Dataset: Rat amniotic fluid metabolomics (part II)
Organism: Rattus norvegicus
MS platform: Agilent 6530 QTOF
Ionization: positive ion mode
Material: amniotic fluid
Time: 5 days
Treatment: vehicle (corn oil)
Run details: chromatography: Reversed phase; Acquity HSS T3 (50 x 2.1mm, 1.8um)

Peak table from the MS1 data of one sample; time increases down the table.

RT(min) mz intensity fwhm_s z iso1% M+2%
6.84 184.996 2.6e3 14 - - -
6.87 255.128 5.7e3 5 1 18 -
6.92 197.115 1.8e3 5 - - -
6.92 222.960 1.8e3 42 - - -
6.93 207.100 2.4e3 6 - - -
6.96 215.129 2.4e3 5 - - -
7.02 260.186 4.3e3 5 - - -
7.03 349.184 5.4e3 5 1 18 -
7.04 136.041 1.9e3 60 - - -
7.06 297.138 4.6e3 4 1 22 -
7.08 299.154 2.8e3 5 1 24 -
7.09 184.993 2.4e3 5 - - -
7.14 129.983 4.2e3 108 - - -
7.14 127.040 2.0e3 5 - - -
7.15 196.095 4.0e3 6 - - -
7.15 174.112 2.3e3 7 - - -
7.15 170.990 2.2e3 26 - - -
7.19 184.997 2.4e3 12 - - -
7.22 263.126 2.2e3 5 - - -
7.22 116.029 2.2e3 89 - - -
7.28 215.126 5.9e3 5 1 17 -
7.28 144.000 3.2e3 11 - - -
7.30 242.176 3.2e3 4 - - -
7.30 85.043 2.4e3 33 - - -
7.34 211.131 2.2e3 5 - - -
7.35 149.004 2.3e3 18 - - -
7.39 134.040 2.0e3 34 - - -
7.39 182.565 7.7e3 6 2 31 -
7.39 426.122 4.8e3 5 1 21 -
7.39 203.079 3.8e3 6 2 30 -
7.40 329.139 8.3e3 6 1 21 6
7.40 311.130 3.5e3 6 - - -
7.40 116.030 2.1e3 16 - - -
7.42 215.126 2.8e3 6 - - -
7.46 149.006 2.0e3 7 - - -
7.49 143.998 3.8e3 26 - - -
7.49 85.042 2.3e3 5 - - -
7.55 127.986 2.5e3 86 - - -
7.59 143.033 3.3e3 85 - - -
7.63 184.995 2.9e3 23 - - -
7.64 147.057 5.9e3 5 1 16 -
7.66 166.085 2.0e3 11 - - -
7.66 168.985 1.9e3 15 - - -
7.67 362.242 4.6e3 9 - - -
7.70 230.080 3.5e3 5 - - -
7.71 143.961 2.6e3 6 - - -
7.71 116.069 1.9e3 136 - - -
7.72 85.043 2.4e3 4 - - -
7.73 178.123 2.0e3 269 - - -
7.74 227.093 1.9e3 3 - - -
7.75 227.088 2.3e3 4 - - -
7.84 222.959 1.9e3 51 - - -
7.88 115.959 2.2e3 130 - - -
7.89 239.094 2.7e3 4 - - -
7.90 186.997 1.8e3 7 - - -
7.93 194.118 4.6e3 170 - - -
7.94 393.210 5.5e3 4 1 18 -
7.96 85.043 2.7e3 13 - - -
7.96 136.040 2.1e3 16 - - -
7.99 222.960 2.1e3 28 - - -
8.02 170.990 1.9e3 33 - - -
8.03 184.995 3.1e3 11 - - -
8.04 129.982 4.9e3 47 - - -
8.05 85.043 2.7e3 9 - - -
8.10 211.144 6.6e3 5 1 16 -
8.16 275.080 4.2e3 4 - - -
8.16 209.127 2.0e3 4 - - -
8.16 253.097 1.8e3 3 - - -
8.17 149.003 2.2e3 57 - - -
8.17 170.989 1.8e3 6 - - -
8.19 129.981 5.0e3 6 - - -
8.19 116.029 2.5e3 59 - - -
8.20 142.049 2.3e3 11 - - -
8.21 225.110 4.7e3 6 - - -
8.21 204.123 2.3e3 7 - - -
8.21 167.105 2.1e3 4 - - -
8.22 226.109 2.2e3 7 1 21 -
8.29 143.033 2.9e3 26 - - -
8.29 202.017 2.0e3 5 - - -
8.29 197.116 3.3e3 4 - - -
8.34 151.037 2.6e3 95 - - -
8.34 746.386 1.9e3 4 2 78 -
8.35 142.967 4.2e3 93 - - -
8.35 136.042 1.9e3 5 - - -
8.37 134.040 2.0e3 170 - - -
8.39 176.071 2.4e3 6 - - -
8.40 128.987 3.3e3 115 - - -
8.41 123.004 2.3e3 135 - - -
8.41 151.036 1.9e3 6 - - -
8.42 186.995 2.1e3 17 - - -
8.44 184.996 3.0e3 24 - - -
8.46 177.070 1.9e3 5 - - -
8.48 412.210 2.3e3 6 1 28 -
8.49 190.089 6.2e3 7 2 33 -
8.49 162.053 3.3e3 8 - - -
8.49 271.080 9.5e3 4 - - -
8.49 203.580 5.5e3 8 2 21 -
8.49 429.089 4.4e3 7 - - -
8.49 467.150 3.9e3 9 1 28 -
8.49 777.241 3.7e3 7 - - -
